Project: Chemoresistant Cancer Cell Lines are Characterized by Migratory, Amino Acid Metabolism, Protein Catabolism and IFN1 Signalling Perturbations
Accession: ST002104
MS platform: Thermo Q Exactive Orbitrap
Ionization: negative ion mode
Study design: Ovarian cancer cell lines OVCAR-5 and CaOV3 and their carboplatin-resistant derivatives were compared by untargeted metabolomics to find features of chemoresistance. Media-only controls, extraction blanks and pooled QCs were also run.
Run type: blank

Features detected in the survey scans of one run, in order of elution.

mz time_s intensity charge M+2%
187.8387 330 1.3e5 - -
103.9987 330 1.2e5 - -
456.6618 331 1.8e5 - -
319.6980 332 2.1e5 - -
224.8016 333 1.6e5 - -
116.8940 333 1.4e5 - -
528.4564 334 1.6e5 - -
411.6920 335 1.5e5 - -
117.0748 335 1.3e5 - -
481.5960 336 1.7e5 - -
212.8235 336 1.5e5 - -
477.6612 336 1.5e5 - -
123.8967 336 1.4e5 - -
562.5649 337 1.5e5 - -
467.6608 337 1.2e5 - -
257.2390 337 1.1e5 - -
159.0296 337 1.1e5 - -
105.9318 338 1.5e5 - -
461.6669 338 1.4e5 - -
205.8162 339 3.5e5 - -
205.7994 339 2.2e5 - -
294.7089 339 1.9e5 - -
91.0398 340 1.3e5 - -
463.6636 341 3.5e5 - -
203.8187 341 2.2e5 - -
312.6999 341 1.5e5 - -
385.2338 342 1.5e5 - -
197.8698 342 1.4e5 - -
304.7940 342 1.3e5 - -
205.8578 344 2.5e5 - -
284.8297 344 2.0e5 - -
310.6977 344 1.6e5 - -
250.0360 345 2.3e5 - -
187.8740 345 2.1e5 - -
225.1490 345 1.8e5 - -
203.8140 346 3.3e5 - -
319.6983 346 2.0e5 - -
96.9387 346 1.7e5 - -
188.8288 346 1.7e5 - -
481.5954 346 1.6e5 - -
188.8696 346 1.6e5 - -
481.6277 346 1.4e5 - -
741.4254 347 2.4e5 - -
564.5621 347 2.1e5 - -
310.7939 347 2.0e5 - -
454.6640 347 1.7e5 - -
257.2388 347 1.2e5 - -
583.5238 348 3.2e5 - -
410.6284 348 2.1e5 - -
471.6345 348 2.0e5 - -
224.8016 348 1.9e5 - -
585.5222 348 1.8e5 - -
132.9292 348 1.5e5 - -
87.0085 348 1.1e5 - -
117.0748 348 1.6e5 - -
214.8592 348 1.3e5 - -
308.7960 348 1.3e5 - -
461.6655 349 1.4e5 - -
369.7269 350 1.6e5 - -
404.6625 351 1.5e5 - -
269.2483 352 1.6e5 - -
289.7958 354 2.1e5 - -
130.0920 354 1.7e5 - -
206.0463 354 1.7e5 - -
159.0297 354 1.6e5 - -
485.5907 354 1.3e5 - -
650.4948 355 4.0e5 - -
296.7975 355 3.0e5 - -
228.8289 355 1.9e5 - -
184.9676 355 1.8e5 - -
223.8096 355 1.6e5 - -
452.6641 355 1.5e5 - -
173.0452 355 1.4e5 - -
260.7957 355 1.3e5 - -
570.5922 355 1.1e5 - -
103.9987 356 1.6e5 - -
376.7292 357 5.5e5 - -
294.8189 357 2.4e5 - -
476.6601 357 1.6e5 - -
378.7281 358 2.2e5 - -
207.8639 358 2.1e5 - -
203.7975 358 2.1e5 - -
205.7944 358 2.0e5 - -
483.6263 358 1.5e5 - -
90.0275 358 1.4e5 - -
121.0504 358 1.3e5 - -
215.8356 358 1.1e5 - -
154.0870 358 1.9e5 - -
189.8370 358 1.5e5 - -
304.7939 359 1.6e5 - -
308.7957 359 1.4e5 - -
203.8186 360 2.2e5 - -
320.7614 360 1.8e5 - -
200.1736 360 1.7e5 - -
284.8037 361 2.3e5 - -
743.4233 361 2.1e5 - -
186.8713 361 1.9e5 - -
135.0449 361 1.4e5 - -
312.6997 362 1.9e5 - -
204.8979 362 1.8e5 - -
188.9035 363 3.8e5 - -
116.8940 363 1.5e5 - -
648.4968 363 1.3e5 - -
654.4906 364 5.6e5 - -
579.5278 364 2.3e5 - -
281.2483 364 1.9e5 - -
123.8969 364 1.9e5 - -
394.7202 364 1.3e5 - -
581.5261 365 3.9e5 - -
656.4892 365 3.0e5 - -
171.8711 365 1.9e5 - -
481.6276 365 1.5e5 - -
92.0673 365 1.4e5 - -
467.6602 365 1.3e5 - -
363.7328 366 5.3e5 - -
203.8141 366 3.5e5 - -
566.5601 366 1.4e5 - -
477.6602 366 1.2e5 - -
286.8016 367 2.3e5 - -
453.3346 367 2.2e5 - -
186.8310 367 1.3e5 - -
135.9707 368 1.5e5 - -
164.0714 368 1.9e5 - -
412.6266 368 1.6e5 - -
221.1539 369 1.3e5 - -
454.6637 370 2.1e5 - -
197.8698 370 1.9e5 - -
679.5007 370 1.4e5 - -
228.8291 370 1.3e5 - -
205.8578 372 2.2e5 - -
294.7089 372 1.9e5 - -
411.6925 372 1.5e5 - -
296.7063 372 1.3e5 - -
474.5919 373 2.0e5 - -
413.6893 373 1.4e5 - -
195.8718 373 1.4e5 - -
205.7996 374 2.6e5 - -
269.2480 374 1.4e5 - -
235.1698 374 1.4e5 - -
189.8725 374 1.1e5 - -
396.6931 375 1.9e5 - -
117.0748 375 1.5e5 - -
243.1593 375 1.3e5 - -
479.6284 375 1.3e5 - -
101.0605 376 1.4e5 - -
222.8032 376 1.2e5 - -
392.6974 378 5.0e5 - -
394.6956 378 4.6e5 - -
322.7584 378 2.3e5 - -
739.4283 378 2.1e5 - -
276.8132 378 1.6e5 - -
304.7941 378 1.5e5 - -
113.0242 378 1.5e5 - -
224.8016 379 2.4e5 - -
315.7311 379 2.3e5 - -
212.8446 379 1.8e5 - -
328.6646 380 2.0e5 - -
372.2202 380 1.6e5 - -
121.0763 380 1.6e5 - -
313.7330 381 2.8e5 - -
296.7911 381 1.1e5 - -
372.7334 382 4.8e5 - -
391.6886 382 2.2e5 - -
169.8732 382 2.1e5 - -
648.4973 382 1.8e5 - -
292.0103 382 1.4e5 - -
453.3344 384 1.6e5 - -
316.6915 384 1.4e5 - -
135.0449 385 1.7e5 - -
320.7617 385 1.7e5 - -
183.1384 385 1.6e5 - -
132.9292 385 1.4e5 - -
205.8161 386 3.5e5 - -
138.9260 386 2.1e5 - -
243.1595 386 2.0e5 - -
481.6277 386 1.7e5 - -
212.8235 386 1.4e5 - -
90.0275 386 1.3e5 - -
229.7903 387 3.3e5 - -
207.8651 387 2.1e5 - -
117.0191 387 1.4e5 - -
121.9495 389 1.6e5 - -
456.6608 389 1.3e5 - -
205.7999 389 2.7e5 - -
224.8015 390 2.1e5 - -
187.8749 390 2.0e5 - -
171.1025 390 1.9e5 - -
235.1697 390 1.2e5 - -
741.5005 391 3.2e5 - -
369.7268 391 2.1e5 - -
289.7958 391 2.0e5 - -
296.7974 392 3.0e5 - -
471.6332 392 2.2e5 - -
329.2689 392 2.2e5 - -
164.0714 392 2.0e5 - -
569.5538 392 2.0e5 - -
292.0104 392 2.0e5 - -
221.7889 392 1.9e5 - -
284.8298 392 1.9e5 - -
101.0605 392 1.6e5 - -
